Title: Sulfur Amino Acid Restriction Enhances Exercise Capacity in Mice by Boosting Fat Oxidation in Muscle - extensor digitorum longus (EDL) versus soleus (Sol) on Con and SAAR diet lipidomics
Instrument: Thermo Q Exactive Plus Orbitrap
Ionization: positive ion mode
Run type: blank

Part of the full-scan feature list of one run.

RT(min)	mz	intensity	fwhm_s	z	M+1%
14.53	500.485	4.6e4	33	-	-
14.53	476.306	4.6e4	13	-	-
14.53	708.685	4.4e4	30	-	-
14.53	462.305	3.7e4	11	-	-
14.55	563.575	6.7e4	11	-	-
14.55	337.329	3.3e4	13	-	-
14.58	293.207	3.7e4	9	-	-
14.60	655.317	1.4e5	11	-	-
14.60	544.456	1.0e5	11	-	-
14.60	859.767	4.7e4	7	-	-
14.62	908.237	5.0e4	7	-	-
14.62	252.167	4.6e4	19	-	-
14.62	427.377	4.5e4	10	-	-
14.65	437.380	5.6e4	54	-	-
14.65	710.024	3.8e4	31	-	-
14.67	964.712	3.9e4	20	-	-
14.67	446.289	3.4e4	6	-	-
14.69	812.722	4.8e4	17	-	-
14.69	363.310	4.5e4	30	-	-
14.69	862.750	4.3e4	10	-	-
14.69	593.597	3.8e4	13	-	-
14.72	756.326	1.3e5	24	-	-
14.72	339.140	5.1e4	47	-	-
14.72	400.320	4.4e4	7	-	-
14.72	615.945	4.4e4	9	-	-
14.72	888.775	3.8e4	14	-	-
14.74	795.437	7.1e4	20	-	-
14.74	740.597	5.9e4	125	-	-
14.74	582.582	5.2e4	6	-	-
14.74	399.346	5.0e4	21	-	-
14.74	649.401	4.8e4	24	-	-
14.74	477.391	4.5e4	7	-	-
14.74	430.258	4.0e4	27	-	-
14.77	455.409	6.5e4	17	-	-
14.77	344.315	5.5e4	51	-	-
14.77	393.338	5.4e4	9	-	-
14.77	689.018	5.2e4	101	-	-
14.79	642.342	5.8e4	70	-	-
14.79	875.212	4.6e4	37	-	-
14.79	399.357	3.6e4	11	-	-
14.79	444.331	3.6e4	16	-	-
14.81	700.670	9.7e4	10	-	-
14.81	613.566	9.6e4	10	1	56
14.81	846.278	7.1e4	7	-	-
14.81	731.656	5.4e4	76	-	-
14.81	615.486	4.7e4	41	-	-
14.81	337.329	4.3e4	9	-	-
14.84	630.592	7.1e4	11	-	-
14.84	441.187	5.1e4	48	-	-
14.84	948.718	4.0e4	19	-	-
14.86	848.270	7.7e4	7	1	85
14.88	741.685	1.9e5	10	1	48
14.88	574.315	6.5e4	122	-	-
14.91	362.216	5.2e4	44	-	-
14.91	644.494	4.5e4	10	-	-
14.91	859.768	3.9e4	13	-	-
14.93	453.224	9.1e4	490	-	-
14.93	828.789	5.6e4	7	-	-
14.93	380.336	4.8e4	51	-	-
14.93	438.226	3.7e4	6	-	-
14.96	427.396	9.3e4	53	-	-
14.96	355.069	7.0e4	7	-	-
14.96	784.776	5.8e4	47	-	-
14.96	528.517	4.7e4	26	-	-
14.96	460.362	4.4e4	46	-	-
14.96	412.187	4.3e4	23	-	-
14.96	656.545	4.2e4	7	-	-
14.98	451.302	1.1e5	288	-	-
14.98	691.978	6.1e4	134	-	-
14.98	547.287	5.6e4	53	-	-
14.98	834.729	5.5e4	80	-	-
14.98	711.515	4.9e4	26	-	-
14.98	444.419	4.7e4	7	-	-
14.98	747.707	4.6e4	19	-	-
15.00	647.557	2.0e5	11	1	42
15.00	712.679	1.6e5	10	1	55
15.00	642.603	1.4e5	13	1	48
15.00	705.612	9.9e4	11	1	70
15.00	721.644	8.9e4	9	-	-
15.00	423.177	6.4e4	260	-	-
15.00	735.659	6.4e4	9	-	-
15.00	607.565	6.3e4	6	-	-
15.00	476.306	4.9e4	16	-	-
15.03	690.262	1.9e5	10	-	-
15.03	724.679	7.9e4	14	-	-
15.03	670.633	7.0e4	16	-	-
15.03	589.947	6.1e4	43	-	-
15.03	698.664	5.0e4	7	-	-
15.05	684.202	1.2e5	9	1	57
15.05	556.492	8.1e4	18	-	-
15.05	683.348	6.4e4	7	-	-
15.05	982.861	5.5e4	20	-	-
15.05	520.435	5.2e4	23	-	-
15.05	420.245	5.0e4	44	-	-
15.07	547.398	1.4e5	14	-	-
15.07	550.217	1.1e5	20	-	-
15.07	514.501	5.7e4	60	-	-
15.07	366.108	5.7e4	48	-	-
15.07	472.216	4.5e4	51	-	-
15.10	595.588	1.3e5	13	-	-
15.10	619.587	6.5e4	9	-	-
15.10	656.607	5.9e4	7	-	-
15.10	281.294	5.1e4	6	-	-
15.10	544.493	4.4e4	10	-	-
15.12	834.373	1.9e5	10	1	33
15.12	530.402	1.0e5	30	-	-
15.12	873.421	9.4e4	7	-	-
15.12	812.271	7.9e4	9	-	-
15.12	408.367	5.3e4	57	-	-
15.12	334.185	5.1e4	76	-	-
15.12	875.212	5.1e4	17	-	-
15.12	509.456	4.9e4	9	-	-
15.12	430.258	4.4e4	31	-	-
15.12	725.730	4.4e4	30	-	-
15.12	318.190	4.3e4	16	-	-
15.12	631.515	4.1e4	13	-	-
15.12	540.516	3.9e4	14	-	-
15.15	706.560	8.7e4	38	-	-
15.15	453.411	6.7e4	50	-	-
15.15	266.283	5.9e4	132	-	-
15.15	572.436	4.3e4	20	-	-
15.17	569.904	4.7e4	18	-	-
15.19	556.891	1.0e5	325	-	-
15.19	446.347	6.2e4	148	-	-
15.19	765.763	5.5e4	14	-	-
15.19	688.519	4.9e4	23	-	-
15.19	533.885	4.4e4	16	-	-
15.22	650.004	7.8e4	149	-	-
15.22	687.517	6.9e4	21	-	-
15.22	490.336	6.8e4	10	-	-
15.22	480.395	6.0e4	57	-	-
15.22	724.711	5.9e4	7	-	-
15.22	615.487	5.8e4	17	-	-
15.22	566.280	5.4e4	10	-	-
15.22	419.225	5.2e4	17	-	-
15.22	728.664	5.0e4	7	-	-
15.22	747.707	4.6e4	11	-	-
15.24	652.658	7.1e4	7	-	-
15.24	409.382	6.5e4	9	-	-
15.24	378.211	4.5e4	31	-	-
15.26	582.508	9.7e4	23	-	-
15.26	755.701	9.6e4	11	-	-
15.26	686.555	7.0e4	14	-	-
15.26	691.511	5.1e4	10	2	116
15.26	464.430	4.2e4	9	-	-
15.29	682.561	9.1e4	30	-	-
15.29	751.631	4.7e4	16	-	-
15.29	964.713	4.2e4	9	-	-
15.36	655.999	4.4e4	9	-	-
15.38	363.309	5.4e4	31	-	-
15.38	467.427	5.1e4	28	-	-
15.43	622.648	1.2e5	10	-	-
15.43	570.508	1.0e5	23	-	-
15.43	352.320	7.1e4	152	-	-
15.43	547.471	6.4e4	9	-	-
15.43	799.692	5.6e4	33	-	-
15.43	689.018	4.8e4	7	-	-
15.43	828.717	4.2e4	20	-	-
15.45	701.024	5.8e4	140	-	-
15.45	312.325	5.8e4	9	-	-
15.45	531.440	5.7e4	18	-	-
15.45	277.179	5.6e4	34	-	-
15.48	754.279	2.0e5	9	1	55
15.48	766.552	1.5e5	13	1	55
15.48	696.474	8.5e4	14	-	-
15.48	763.243	7.4e4	6	-	-
15.48	529.461	7.1e4	10	-	-
15.48	778.550	5.9e4	6	-	-
15.50	725.228	1.3e5	9	1	74
15.50	551.550	5.9e4	7	-	-
15.50	572.487	4.7e4	16	-	-
15.52	441.411	9.4e4	53	-	-
15.52	647.570	7.5e4	16	-	-
15.52	360.207	7.2e4	27	-	-
15.52	545.421	6.9e4	21	-	-
15.55	896.291	1.6e5	10	-	-
15.55	558.508	1.2e5	20	-	-
15.55	658.997	5.6e4	184	-	-
15.55	691.549	5.6e4	11	-	-
15.57	891.336	1.5e5	13	-	-
15.57	723.648	6.3e4	9	-	-
15.57	528.410	6.3e4	50	-	-
15.57	266.172	6.1e4	144	-	-
15.57	614.496	5.9e4	6	-	-
15.57	311.313	5.9e4	17	-	-
15.57	394.352	5.0e4	16	-	-
15.60	663.579	1.3e5	10	1	36
15.60	523.471	1.3e5	13	-	-
15.60	535.919	8.5e4	155	-	-
15.62	699.651	1.1e5	14	-	-
15.62	700.571	8.6e4	17	-	-
15.64	769.716	1.6e5	11	-	-
15.64	563.464	7.3e4	11	-	-
15.67	919.878	1.1e5	10	-	-
15.67	483.440	9.6e4	16	-	-
15.67	318.190	5.3e4	13	-	-
15.67	705.526	4.3e4	7	-	-
15.69	647.643	1.9e5	16	1	46
15.69	602.516	9.0e4	6	-	-
15.69	394.177	6.5e4	75	-	-
15.69	600.467	5.8e4	16	-	-
15.69	904.691	5.4e4	30	-	-
15.71	495.265	1.9e5	10	1	51
15.71	666.598	1.8e5	21	-	-
15.71	537.394	1.5e5	11	-	-
15.71	800.535	1.3e5	10	-	-
15.71	701.408	1.1e5	10	-	-
15.71	864.625	8.4e4	7	-	-
15.71	892.692	8.2e4	13	-	-
15.71	371.326	6.2e4	43	-	-
15.71	445.222	5.7e4	81	-	-
15.74	544.417	2.0e5	28	-	-
15.74	836.593	1.8e5	13	1	52
15.74	778.587	1.8e5	11	1	70
15.74	694.495	1.6e5	13	-	-
15.74	804.567	1.5e5	11	1	53
15.74	749.536	1.4e5	10	-	-
15.74	662.906	1.4e5	7	-	-
15.74	551.327	1.3e5	11	-	-
15.74	787.515	1.2e5	10	-	-
15.74	596.943	9.3e4	91	-	-
15.74	527.391	8.1e4	20	-	-
15.74	667.549	8.0e4	25	-	-
15.74	386.341	7.3e4	50	-	-
15.74	701.025	6.5e4	16	-	-
15.74	689.980	6.2e4	152	-	-
15.76	663.999	1.3e5	7	-	-
15.76	490.227	1.1e5	499	-	-
15.76	850.609	1.0e5	13	1	74
15.76	920.723	7.8e4	8	-	-
15.79	848.666	1.5e5	13	1	71
15.81	536.886	1.0e5	306	-	-
15.86	633.531	8.4e4	28	-	-
15.88	718.293	1.7e5	13	-	-
15.88	768.732	1.6e5	11	1	43
15.88	539.883	1.3e5	552	-	-
15.88	589.479	8.7e4	8	-	-
15.88	753.390	8.0e4	8	-	-
15.88	607.377	7.3e4	13	-	-
15.88	740.598	6.2e4	11	-	-
15.88	386.380	5.6e4	18	-	-
15.88	533.885	5.1e4	17	-	-
15.90	549.487	1.1e5	11	-	-
15.90	455.427	9.6e4	41	-	-
15.90	432.279	7.8e4	344	-	-
15.90	551.239	7.7e4	164	-	-
15.90	344.315	6.0e4	31	-	-
15.90	616.461	5.8e4	21	-	-
15.93	283.282	8.6e4	62	-	-
15.95	623.619	1.2e5	13	-	-
15.95	541.406	7.3e4	23	-	-
15.95	484.383	7.0e4	18	-	-
15.95	490.315	6.6e4	108	-	-
15.97	693.566	2.0e5	30	-	-
15.97	537.487	1.1e5	17	-	-
15.97	815.778	5.6e4	10	-	-
16.00	814.283	2.0e5	8	1	63
16.00	837.262	1.7e5	9	1	67
16.00	572.524	1.3e5	23	-	-
16.00	719.541	8.8e4	13	-	-
16.00	833.715	7.4e4	40	-	-
16.00	284.330	6.2e4	11	-	-
16.00	412.187	5.4e4	7	-	-
16.02	610.539	1.7e5	18	-	-
16.02	714.586	1.4e5	18	-	-
16.02	576.464	6.4e4	18	-	-
16.02	256.263	6.3e4	34	-	-
16.04	694.569	9.0e4	25	-	-
16.04	420.245	5.5e4	13	-	-
16.07	371.326	7.8e4	41	-	-
16.07	805.747	7.3e4	21	-	-
16.07	790.587	6.1e4	11	-	-
16.07	419.225	5.9e4	38	-	-
16.07	318.190	5.9e4	9	-	-
16.07	646.010	5.3e4	13	-	-
16.09	598.539	1.2e5	23	-	-
16.09	611.543	7.5e4	16	-	-
16.09	277.179	6.5e4	21	-	-
16.12	628.511	6.7e4	30	-	-
16.12	445.222	5.9e4	24	-	-
16.12	740.597	5.9e4	18	-	-
16.12	363.309	5.7e4	13	-	-
16.14	666.600	1.6e5	7	-	-
16.14	919.878	1.6e5	14	1	77
16.16	722.748	1.5e5	14	1	62
16.16	748.764	7.6e4	9	-	-
16.16	636.555	7.1e4	13	-	-
16.16	610.183	6.5e4	34	-	-
16.16	490.315	6.2e4	14	-	-
16.16	432.279	5.8e4	11	-	-
16.19	961.828	9.9e4	7	1	59
16.19	591.582	8.8e4	24	-	-
16.19	739.747	7.3e4	58	-	-
16.19	715.644	7.0e4	14	-	-
16.19	689.018	6.1e4	31	-	-
16.19	547.287	5.9e4	11	-	-
16.21	742.618	1.0e5	20	-	-
16.21	956.873	7.6e4	7	-	-
16.21	731.656	6.5e4	25	-	-
16.23	728.602	7.3e4	20	-	-
16.26	283.282	6.1e4	41	-	-
16.28	698.254	1.9e5	10	1	60
16.28	283.008	7.7e4	307	-	-
16.30	989.860	1.7e5	13	1	82
16.30	765.696	1.5e5	13	1	45
16.30	814.738	8.5e4	6	-	-
16.30	394.177	8.0e4	11	-	-
16.30	690.018	6.6e4	17	-	-
16.30	536.164	5.6e4	14	-	-
16.33	591.495	1.6e5	14	-	-
16.33	284.294	6.9e4	27	-	-
16.33	469.443	6.8e4	14	-	-
16.33	674.504	5.4e4	20	-	-
16.35	756.634	1.9e5	17	1	50
16.35	761.589	1.2e5	11	-	-
16.35	600.519	9.9e4	18	-	-
16.35	828.753	7.7e4	11	-	-
16.35	701.024	6.6e4	47	-	-
16.35	704.656	6.0e4	30	-	-
16.35	904.691	5.5e4	14	-	-
16.35	412.187	5.3e4	18	-	-
16.37	572.449	1.9e5	28	1	34
16.37	555.422	8.0e4	24	-	-
16.40	538.917	8.6e4	245	-	-
16.40	516.207	6.9e4	213	-	-
16.40	694.689	5.1e4	10	-	-
16.40	680.577	4.8e4	11	-	-
16.42	902.317	1.5e5	7	1	70
16.42	911.281	1.4e5	10	1	66
16.45	860.270	1.4e5	7	-	-
16.45	888.302	1.1e5	6	1	77
16.47	698.593	6.5e4	10	-	-
16.47	717.564	6.5e4	16	-	-
16.47	266.255	6.4e4	24	-	-
16.49	617.511	8.7e4	17	-	-
16.52	642.527	7.9e4	25	-	-
16.52	646.010	7.5e4	13	-	-
16.52	600.467	6.1e4	38	-	-
16.52	696.647	5.0e4	13	-	-
16.54	712.608	1.5e5	28	1	45
16.54	616.461	7.3e4	161	-	-
16.56	577.518	1.0e5	13	-	-
16.56	576.464	6.4e4	47	-	-
16.59	726.020	1.1e5	6	-	-
16.59	700.670	9.1e4	11	-	-
16.59	781.422	8.1e4	6	-	-
16.59	795.472	7.3e4	6	-	-
16.59	272.185	6.7e4	45	-	-
16.59	671.607	5.8e4	8	-	-
16.59	626.590	5.6e4	10	-	-
16.59	380.336	5.4e4	11	-	-
16.61	746.325	1.4e5	11	-	-
16.61	600.555	1.2e5	20	-	-
16.61	767.440	1.0e5	8	-	-
16.61	906.847	9.3e4	10	-	-
16.61	322.318	6.7e4	14	-	-
16.61	860.665	6.5e4	96	-	-
16.61	528.410	5.6e4	20	-	-
16.61	423.176	5.3e4	21	-	-
16.63	788.749	1.8e5	86	-	-
16.63	565.518	9.5e4	28	-	-
16.63	755.434	6.9e4	6	-	-
16.63	279.231	6.6e4	34	-	-
16.63	408.367	6.2e4	20	-	-
16.66	692.702	1.3e5	11	-	-
16.66	643.526	8.2e4	11	-	-
16.66	536.164	6.2e4	31	-	-
16.68	382.170	9.7e4	344	-	-
16.68	603.534	7.8e4	6	-	-
16.68	742.617	6.6e4	10	-	-
16.68	430.258	6.2e4	42	-	-
16.70	586.464	1.2e5	31	-	-
16.70	610.183	7.0e4	30	-	-
16.70	874.760	6.9e4	51	-	-
16.70	386.380	5.7e4	18	-	-
16.73	599.941	1.2e5	527	-	-
16.73	584.472	5.9e4	11	-	-
16.73	741.707	5.7e4	10	-	-
16.75	692.653	7.6e4	7	-	-
16.75	799.693	7.0e4	17	-	-
16.75	674.620	5.9e4	10	-	-
16.75	432.279	5.8e4	24	-	-
16.75	539.541	5.1e4	13	-	-
16.78	394.177	8.2e4	35	-	-
16.80	971.284	2.0e5	8	1	97
16.80	976.336	9.5e4	6	-	-
16.80	440.357	8.8e4	194	-	-
16.80	986.301	8.6e4	6	-	-
16.80	934.290	8.0e4	6	1	78
16.80	812.706	6.2e4	8	-	-
16.82	962.320	8.2e4	8	-	-
16.85	664.550	7.8e4	7	-	-
16.85	732.546	5.3e4	20	-	-
16.87	484.383	5.7e4	27	-	-
16.87	708.027	5.6e4	18	-	-
16.87	656.543	5.0e4	7	-	-
16.89	706.741	7.6e4	11	-	-
16.89	740.636	6.6e4	7	-	-
16.92	798.780	1.9e5	13	1	74
16.92	626.590	6.0e4	14	-	-
